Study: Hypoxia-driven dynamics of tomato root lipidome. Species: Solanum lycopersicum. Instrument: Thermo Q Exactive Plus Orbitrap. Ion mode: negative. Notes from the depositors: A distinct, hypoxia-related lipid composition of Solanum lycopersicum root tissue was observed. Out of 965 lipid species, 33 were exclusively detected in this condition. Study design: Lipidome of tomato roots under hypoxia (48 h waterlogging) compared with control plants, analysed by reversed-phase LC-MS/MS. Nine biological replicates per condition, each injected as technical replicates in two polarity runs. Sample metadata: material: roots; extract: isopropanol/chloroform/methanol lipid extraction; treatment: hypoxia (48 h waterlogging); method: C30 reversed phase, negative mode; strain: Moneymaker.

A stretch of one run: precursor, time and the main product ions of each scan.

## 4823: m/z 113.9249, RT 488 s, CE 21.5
#MZ	norm. int.
52.029	6
59.049	7
68.994	181
69.998	149
76.989	7
96.886	6
97.930	115
113.925	999

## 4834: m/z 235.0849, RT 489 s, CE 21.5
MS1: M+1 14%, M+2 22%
#MZ	norm. int.
90.932	718
92.028	244
102.932	440
103.919	437
106.927	379
145.016	999
146.959	478
173.011	379
199.850	306
220.269	309
235.083	314

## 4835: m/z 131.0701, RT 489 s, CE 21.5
#MZ	norm. int.
85.064	94
87.044	194
98.938	87
99.924	366
113.925	999
131.070	119

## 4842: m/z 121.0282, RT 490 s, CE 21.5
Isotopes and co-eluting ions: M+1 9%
#MZ	norm. int.
69.997	229
86.977	23
94.028	34
106.127	18
114.984	20
121.028	999

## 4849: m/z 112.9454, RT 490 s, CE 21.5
#MZ	norm. int.
68.994	999

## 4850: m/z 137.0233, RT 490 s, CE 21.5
#MZ	norm. int.
59.053	143
79.874	135
88.973	162
93.033	897
137.023	999

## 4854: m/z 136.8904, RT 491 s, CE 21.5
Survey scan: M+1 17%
#MZ	norm. int.
61.037	22
68.879	19
70.991	46
70.995	62
93.033	136
136.891	999

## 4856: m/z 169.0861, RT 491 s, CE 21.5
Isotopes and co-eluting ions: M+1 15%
#MZ	norm. int.
50.055	32
59.961	35
71.049	70
97.064	44
117.062	37
124.867	45
125.060	78
125.096	999
169.086	435

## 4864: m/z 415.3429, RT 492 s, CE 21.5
#MZ	norm. int.
88.958	38
190.857	34
197.855	71
199.850	69
415.343	999

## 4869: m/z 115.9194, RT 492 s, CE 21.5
#MZ	norm. int.
99.924	100
115.919	999

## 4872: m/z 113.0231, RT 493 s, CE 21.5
#MZ	norm. int.
68.994	999

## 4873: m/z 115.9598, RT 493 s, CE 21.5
#MZ	norm. int.
99.924	999
115.960	56
